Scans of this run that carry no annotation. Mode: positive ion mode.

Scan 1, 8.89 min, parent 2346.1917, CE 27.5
strong (>30%): 184.0740
medium (5-30%): 198.0891 621.4885 622.4921 745.4813 746.4799 782.5669 804.5568 805.5602
weak (<5%): 647.4971

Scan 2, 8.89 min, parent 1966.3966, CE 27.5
strong (>30%): 184.0739 621.4872 622.4905 745.4792 804.5557
medium (5-30%): 146.9823 198.0893 313.2747 597.4884 598.4926 599.5097 647.5057 721.4861 746.4835 780.5526 782.5717 805.5616
weak (<5%): 575.5079

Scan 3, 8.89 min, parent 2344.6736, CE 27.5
strong (>30%): 184.0740 621.4880 622.4904 745.4796 804.5542
medium (5-30%): 198.0894 571.4745 597.4875 599.5018 600.5138 623.4985 647.5019 695.4612 721.4743 746.4868 754.5459 780.5587 805.5601

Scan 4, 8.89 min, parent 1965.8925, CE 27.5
strong (>30%): 184.0738 621.4872 745.4821 804.5525
medium (5-30%): 146.9822 198.0892 313.2739 597.4901 599.5055 622.4917 647.5070 746.4868 780.5582 805.5593
weak (<5%): 489.2399 754.5457 771.4921 806.5699

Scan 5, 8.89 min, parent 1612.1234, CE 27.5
strong (>30%): 146.9822 621.4865 647.5027 745.4816 771.4972
medium (5-30%): 184.0747 198.0907 489.2413 507.2460 599.5099 804.5541 830.5637 1230.6309

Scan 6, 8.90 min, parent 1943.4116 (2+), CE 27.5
strong (>30%): 621.4854 782.5731 804.5525 805.5569
medium (5-30%): 274.9269 599.5068 622.4924 745.4855 746.4879 754.5409 758.5785 780.5431 783.5772 808.5916 2893.0427

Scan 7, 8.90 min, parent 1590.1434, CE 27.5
strong (>30%): 184.0740

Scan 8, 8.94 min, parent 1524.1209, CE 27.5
strong (>30%): 184.0740

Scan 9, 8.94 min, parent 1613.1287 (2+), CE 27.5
strong (>30%): 621.4867 622.4911 647.5026 648.5069 745.4800 771.4952 804.5547 805.5578 830.5693 831.5751
medium (5-30%): 489.2436 599.5063 625.5214 746.4815 772.4968
weak (<5%): 1613.1261

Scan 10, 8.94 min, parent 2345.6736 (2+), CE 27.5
strong (>30%): 621.4877 622.4886 745.4805 780.5564 804.5554 805.5633
medium (5-30%): 571.4779 597.4905 647.5060 695.4675 721.4857 746.4863 754.5419 781.5549 782.5743 806.5626 830.5748 831.5721

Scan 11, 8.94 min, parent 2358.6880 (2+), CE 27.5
strong (>30%): 621.4865 622.4919 745.4786 804.5532 805.5578
medium (5-30%): 597.4822 647.5030 648.5098 721.4827 746.4860 747.4944 754.5416 771.4940 780.5528 781.5585 782.5712 830.5695 831.5714

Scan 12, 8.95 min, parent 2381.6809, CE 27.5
strong (>30%): 184.0740 621.4865 647.5030 745.4810 804.5536
medium (5-30%): 198.0897 599.5047 622.4920 648.5099 746.4820 771.4998 772.5074 805.5622 830.5737 1136.3320 1227.2184 2037.0696 2057.8491

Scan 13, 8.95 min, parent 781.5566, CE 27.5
strong (>30%): 184.0741
medium (5-30%): 86.0967 146.9823 598.4908
weak (<5%): 91.9497 576.5107

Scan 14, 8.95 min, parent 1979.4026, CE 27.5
strong (>30%): 146.9822 184.0740 621.4869 622.4905 647.5022 745.4816 804.5533
medium (5-30%): 198.0897 597.4900 599.5069 623.4950 648.5084 721.4800 746.4838 771.4964 780.5543 805.5590 830.5713

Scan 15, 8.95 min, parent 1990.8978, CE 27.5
strong (>30%): 621.4874 647.5021 745.4799 804.5556
medium (5-30%): 146.9823 184.0743 198.0891 599.5069 622.4926 648.5074 746.4842 771.4950 805.5541 830.5649
weak (<5%): 313.2752 597.4910 623.5003

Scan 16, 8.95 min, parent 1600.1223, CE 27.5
strong (>30%): 146.9822 184.0740 621.4880 622.4910 647.5042
medium (5-30%): 198.0905 313.2759 599.5037 621.5875 625.5193 648.5112 745.4816 746.4885 771.5043 804.5505 805.5565 830.5753 1184.8322

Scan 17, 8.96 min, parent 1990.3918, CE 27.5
strong (>30%): 621.4879 745.4816 804.5515
medium (5-30%): 146.9824 184.0742 198.0899 526.3302 599.5103 621.5854 622.4971 647.5060 648.5118 771.5009 805.5643 830.5789
weak (<5%): 407.5333 746.4879 944.0364

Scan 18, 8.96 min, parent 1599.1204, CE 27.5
strong (>30%): 184.0739 621.4862
medium (5-30%): 146.9818 507.1910 507.2587 507.3301 645.8774 647.5078 745.4826 771.5036 790.9977 804.5582 907.4873
weak (<5%): 185.0773 309.0017 343.9801 384.1314

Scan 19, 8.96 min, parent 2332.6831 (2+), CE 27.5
strong (>30%): 597.4896 621.4852 622.4927 647.5038 745.4806 754.5399 780.5604 782.5753 804.5538 805.5587 808.5947
medium (5-30%): 721.4811 758.5705 771.4975 783.5942 830.5684 1224.4769 2488.9543

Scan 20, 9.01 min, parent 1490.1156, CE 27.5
strong (>30%): 184.0740
medium (5-30%): 185.0775

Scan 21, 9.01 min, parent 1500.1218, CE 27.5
strong (>30%): 184.0739

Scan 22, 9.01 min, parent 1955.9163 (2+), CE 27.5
strong (>30%): 597.4915 598.4905 721.4798 780.5538 781.5581 804.5562
medium (5-30%): 575.5060 621.4913 622.4960 647.5049 648.5054 722.4839 745.4823 758.5719 771.4928 782.5672 830.5733 1557.2676

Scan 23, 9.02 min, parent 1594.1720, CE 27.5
strong (>30%): 184.0739
medium (5-30%): 185.0775
weak (<5%): 186.0793 507.2126 507.2817

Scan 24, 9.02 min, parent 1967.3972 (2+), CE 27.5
strong (>30%): 441.1364 597.4844 647.5070 780.5562 830.5606 853.4816 1558.5378 2037.3121
medium (5-30%): 333.4406 338.9547 354.2238 478.5945

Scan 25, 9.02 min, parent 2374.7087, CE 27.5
strong (>30%): 184.0739
medium (5-30%): 310.0080 327.7323 426.9502 583.0630 1444.2502

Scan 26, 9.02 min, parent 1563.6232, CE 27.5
strong (>30%): 184.0739
medium (5-30%): 146.9822 575.5037 597.4894 598.4932 621.4878 622.4893 647.5029 721.4796 722.4759 745.4855 780.5584 781.5540 804.5572 805.5576
weak (<5%): 198.0897

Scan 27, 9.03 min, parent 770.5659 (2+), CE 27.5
strong (>30%): 184.0740

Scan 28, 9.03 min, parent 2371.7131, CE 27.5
strong (>30%): 184.0742 193.9265 194.1884 236.5481 339.0418 1577.3727

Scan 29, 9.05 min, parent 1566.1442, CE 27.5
strong (>30%): 184.0740

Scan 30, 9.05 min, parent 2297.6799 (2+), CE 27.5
strong (>30%): 597.4869 721.4805 780.5536 781.5564
medium (5-30%): 575.5043 576.5087 598.4902 722.4825 758.5710 782.5631 1538.1208 1539.1283
weak (<5%): 772.5883 1540.1129

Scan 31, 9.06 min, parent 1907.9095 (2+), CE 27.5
strong (>30%): 597.4871 598.4904 721.4802 722.4849 758.5724 759.5746 780.5533 781.5573
medium (5-30%): 575.5057 576.5082 599.4947 723.4865 772.5875 782.5632 1516.1295 1517.1470 1539.1437 1540.1415

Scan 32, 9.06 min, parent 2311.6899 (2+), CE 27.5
strong (>30%): 597.4886 721.4821 722.4841 758.5720 780.5544 781.5585
medium (5-30%): 575.5080 576.5057 598.4904 647.5065 648.5079 723.4921 759.5745 771.4952 782.5628 806.5688 830.5743 1589.1216

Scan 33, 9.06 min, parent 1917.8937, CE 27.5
strong (>30%): 146.9823 597.4874 721.4808 780.5542
medium (5-30%): 184.0737 198.0897 575.5050 598.4906 722.4792 781.5569
weak (<5%): 465.2411 576.5103

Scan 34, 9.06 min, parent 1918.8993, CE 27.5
strong (>30%): 146.9822 184.0739 597.4873 598.4904 721.4802 780.5550 781.5571
medium (5-30%): 198.0896 575.5055 576.5078 599.4951 621.4854 722.4837 723.4926 782.5612
weak (<5%): 758.5750

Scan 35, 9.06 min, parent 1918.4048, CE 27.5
strong (>30%): 146.9822 184.0739 597.4872 598.4907 721.4802 780.5532
medium (5-30%): 198.0897 575.5047 576.5075 599.4944 722.4840 781.5563
weak (<5%): 465.2407 782.5647

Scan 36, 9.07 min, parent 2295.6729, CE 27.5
strong (>30%): 184.0738 575.5065 597.4871 721.4808 780.5526
medium (5-30%): 198.0902 478.3290 502.3319 507.2610 598.4953 758.5748 778.0482 781.5609 1156.8236 1157.3335 1602.9852
weak (<5%): 576.5097 1052.7678

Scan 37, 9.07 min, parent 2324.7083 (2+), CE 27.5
strong (>30%): 758.5723 780.5530 781.5574 808.5843
medium (5-30%): 597.4886 598.4897 599.4949 721.4808 722.4850 759.5762 782.5641 809.6006 1516.1510 1517.1427 1566.1456 1567.1495 2874.6924 4431.1353

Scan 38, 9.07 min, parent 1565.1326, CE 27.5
strong (>30%): 184.0739
weak (<5%): 146.9822

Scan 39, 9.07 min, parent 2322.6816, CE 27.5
strong (>30%): 184.0739 597.4869 598.4901 721.4814 780.5554 781.5567
medium (5-30%): 198.0896 575.5042 576.5132 623.5053 647.5045 648.5142 722.4797 747.4830 830.5694 869.6962 1521.8380 2250.4297

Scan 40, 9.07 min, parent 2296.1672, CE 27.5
strong (>30%): 184.0739 597.4871 721.4802 780.5534
medium (5-30%): 198.0897 465.2390 478.3303 575.5046 598.4864 722.4852 781.5552

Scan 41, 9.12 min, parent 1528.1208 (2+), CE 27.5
strong (>30%): 502.3308 597.4875 598.4908 721.4794 758.5698 780.5535 781.5546
medium (5-30%): 478.3322 503.3362 575.5055 576.5132 722.4831 759.5782 1020.7202 1148.8429 1149.3496 1517.1482 1528.1212

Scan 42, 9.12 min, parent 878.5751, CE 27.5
strong (>30%): 91.9533
medium (5-30%): 84.0662 91.9469 97.8592 122.9809 249.9010 619.4321 749.5037

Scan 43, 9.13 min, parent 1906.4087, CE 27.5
strong (>30%): 184.0740 597.4872
medium (5-30%): 146.9822 198.0892 502.3315 575.5070 721.4805 758.5732 780.5554
weak (<5%): 507.2643 722.4885

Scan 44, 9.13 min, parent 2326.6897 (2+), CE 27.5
strong (>30%): 722.4908 758.5728 780.5583 784.5925 808.5762
medium (5-30%): 362.2771 575.4948 597.4861 759.5877 781.5601 1324.8104 1648.2537 1744.6609 1934.6145

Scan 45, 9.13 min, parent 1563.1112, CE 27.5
strong (>30%): 146.9824 184.0739 597.4880 621.4893
medium (5-30%): 126.7998 184.1379 297.3387 409.9447 420.9591 493.7467 622.4929 721.4794 804.5542 980.2354 1149.0955

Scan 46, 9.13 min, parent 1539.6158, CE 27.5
strong (>30%): 184.0739
medium (5-30%): 146.9822 575.5052 597.4871 598.4901 721.4800 722.4820 780.5536 781.5580
weak (<5%): 576.5081

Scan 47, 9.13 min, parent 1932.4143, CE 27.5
strong (>30%): 146.9822 184.0739 597.4866 598.4915 623.5052 721.4796 722.4850 780.5554 781.5547
medium (5-30%): 198.0896 575.5048 576.5097 599.4942 624.5054 747.4961 782.5548 806.5674 807.5787

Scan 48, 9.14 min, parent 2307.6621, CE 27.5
strong (>30%): 184.0739 198.0895 478.3325 502.3297 575.5068 597.4909 780.5568
medium (5-30%): 479.3368 503.3342 721.4804 777.5565 778.0537 779.0560 796.5213 1156.8292 1169.3325 1169.8416 1824.2129

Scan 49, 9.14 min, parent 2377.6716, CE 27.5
strong (>30%): 184.0740
medium (5-30%): 377.2795 400.5360 514.5635 659.6187 686.8367 920.4698 1027.6790 1048.1332 1459.8920
weak (<5%): 325.0863 358.7247

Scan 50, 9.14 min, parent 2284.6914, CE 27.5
strong (>30%): 184.0740 597.4843 721.4865 780.5465
medium (5-30%): 198.0892 233.9207 235.0431 237.1931 284.3357 286.0352 400.9993 558.8661 575.5036 598.4868 646.1064 781.5616 1220.8698 2267.1477

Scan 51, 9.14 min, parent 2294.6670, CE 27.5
strong (>30%): 184.0739 198.0898 478.3309 502.3310 575.5074 778.0491 796.5176 1156.8322 1157.3270
medium (5-30%): 503.3367 597.4892 649.9216 721.4842 737.4554 777.5481 780.5464 1052.7574 1156.3214

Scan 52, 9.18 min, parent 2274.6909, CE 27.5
strong (>30%): 184.0739
medium (5-30%): 758.5690

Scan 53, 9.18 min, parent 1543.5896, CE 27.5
strong (>30%): 184.0739
medium (5-30%): 185.0773

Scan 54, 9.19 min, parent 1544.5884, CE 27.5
strong (>30%): 184.0739
medium (5-30%): 185.0773

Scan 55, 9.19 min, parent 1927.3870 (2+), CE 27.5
strong (>30%): 478.3313 502.3306 777.5482 796.5181 1156.8368 1169.3365 1169.8220 1548.1385 1548.5510
medium (5-30%): 503.3310 504.3481 575.5088 778.0485 790.5558 1052.7638 1076.7532 1078.7616 1156.3279

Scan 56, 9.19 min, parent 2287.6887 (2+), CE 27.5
strong (>30%): 597.4901 598.4911 721.4814 758.5781 759.5765 780.5509 781.5552
medium (5-30%): 347.5174 395.8990 615.7975 1620.9982 1648.0667 1669.5850 3491.0166

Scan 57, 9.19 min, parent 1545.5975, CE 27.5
strong (>30%): 184.0740
medium (5-30%): 185.0774 186.0782

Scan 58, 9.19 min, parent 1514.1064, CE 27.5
strong (>30%): 184.0740
medium (5-30%): 268.9785 276.4877
weak (<5%): 142.6793 159.2285 277.9476

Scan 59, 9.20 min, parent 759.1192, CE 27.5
strong (>30%): 184.0740
weak (<5%): 86.0967

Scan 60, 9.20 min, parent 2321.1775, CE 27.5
strong (>30%): 184.0735 198.0895 502.3292 575.5067 597.4883 621.4887 721.4782 780.5481
medium (5-30%): 218.3458 478.3333 479.3364 503.3351 511.2349 598.4942 623.5056 722.4847 781.5594 804.5546

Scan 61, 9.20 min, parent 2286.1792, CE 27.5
strong (>30%): 184.0738
medium (5-30%): 173.1496 182.9128 185.0774 205.2918 339.6342 526.3054 590.6652 597.4886 721.4810 780.5580 813.2549 863.1323 1069.7266 1462.5745

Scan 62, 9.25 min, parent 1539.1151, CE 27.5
strong (>30%): 146.9822 597.4869 598.4904 721.4796 722.4838 780.5543
medium (5-30%): 184.0738 198.0894 575.5062 576.5084 781.5568
weak (<5%): 465.2378

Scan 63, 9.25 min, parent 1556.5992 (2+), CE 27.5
strong (>30%): 478.3317 502.3310 1177.3212 1177.8218 1556.6031
medium (5-30%): 503.3342 504.3465 575.5046 680.2438 758.5735 772.5908 812.4902 838.5093 936.4894 1068.7338 1164.3164 1164.8164 1178.2794

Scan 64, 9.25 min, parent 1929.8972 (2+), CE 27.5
strong (>30%): 597.4876 721.4802 780.5537 781.5566
medium (5-30%): 575.5057 598.4910 623.5026 624.5049 722.4843 747.4947 782.5593 806.5690 807.5715 1538.1210
weak (<5%): 601.5236

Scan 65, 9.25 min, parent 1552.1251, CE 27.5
strong (>30%): 146.9822 184.0739 597.4877 598.4907 623.5026 721.4818 780.5548
medium (5-30%): 198.0895 465.2397 575.5055 576.5087 601.5193 624.5079 722.4851 747.4956 781.5592 806.5691 807.5714

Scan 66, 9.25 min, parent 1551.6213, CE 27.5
strong (>30%): 146.9822 184.0740 597.4876 623.5031 721.4803 780.5540
medium (5-30%): 198.0897 465.2422 575.5060 576.5071 598.4914 601.5208 624.5059 722.4836 747.4975 781.5551 806.5709

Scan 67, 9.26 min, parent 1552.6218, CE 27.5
strong (>30%): 146.9823 184.0739 597.4873 598.4907 721.4805 780.5532
medium (5-30%): 198.0895 575.5063 576.5101 599.4958 601.5237 623.5024 624.5063 722.4851 747.4959 781.5583 806.5714 807.5728

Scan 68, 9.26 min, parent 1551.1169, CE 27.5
strong (>30%): 146.9822 184.0740 597.4875
medium (5-30%): 185.0769 575.5049 598.4915 623.5026 721.4801 747.4929 780.5544 806.5701
weak (<5%): 601.5276 781.5609

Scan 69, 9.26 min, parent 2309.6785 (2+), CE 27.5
strong (>30%): 597.4869 721.4800 780.5540 781.5574
medium (5-30%): 575.5048 598.4907 623.5001 722.4863 747.4979 748.5043 806.5693 807.5717 1538.1125 1564.1315
weak (<5%): 754.5495 954.7530 1799.9933 3865.9446

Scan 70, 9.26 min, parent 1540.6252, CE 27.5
strong (>30%): 184.0740
medium (5-30%): 146.9823

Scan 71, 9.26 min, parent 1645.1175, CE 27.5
strong (>30%): 184.0739

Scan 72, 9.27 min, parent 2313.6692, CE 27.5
strong (>30%): 184.0739
medium (5-30%): 198.0894 575.5066 597.4886 598.4954 623.4988 721.4767 722.4845 747.4981 780.5530 781.5613 806.5696
weak (<5%): 185.0769 599.4935 758.5754

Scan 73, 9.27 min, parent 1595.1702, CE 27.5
strong (>30%): 184.0740
medium (5-30%): 185.0776

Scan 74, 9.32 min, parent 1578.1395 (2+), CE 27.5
strong (>30%): 597.4872 623.5027 624.5071 747.4966 748.4998 780.5544 806.5703 807.5743
medium (5-30%): 575.5048 598.4901 599.5025 600.5106 601.5206 602.5289 721.4804 722.4870 781.5555 808.5778

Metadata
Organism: Mus musculus
Mass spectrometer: Thermo Q Exactive Orbitrap
Treatment: vehicle
Material: blood plasma
Medium: linoleic acid-enriched diet
Run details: diet: LA
Study: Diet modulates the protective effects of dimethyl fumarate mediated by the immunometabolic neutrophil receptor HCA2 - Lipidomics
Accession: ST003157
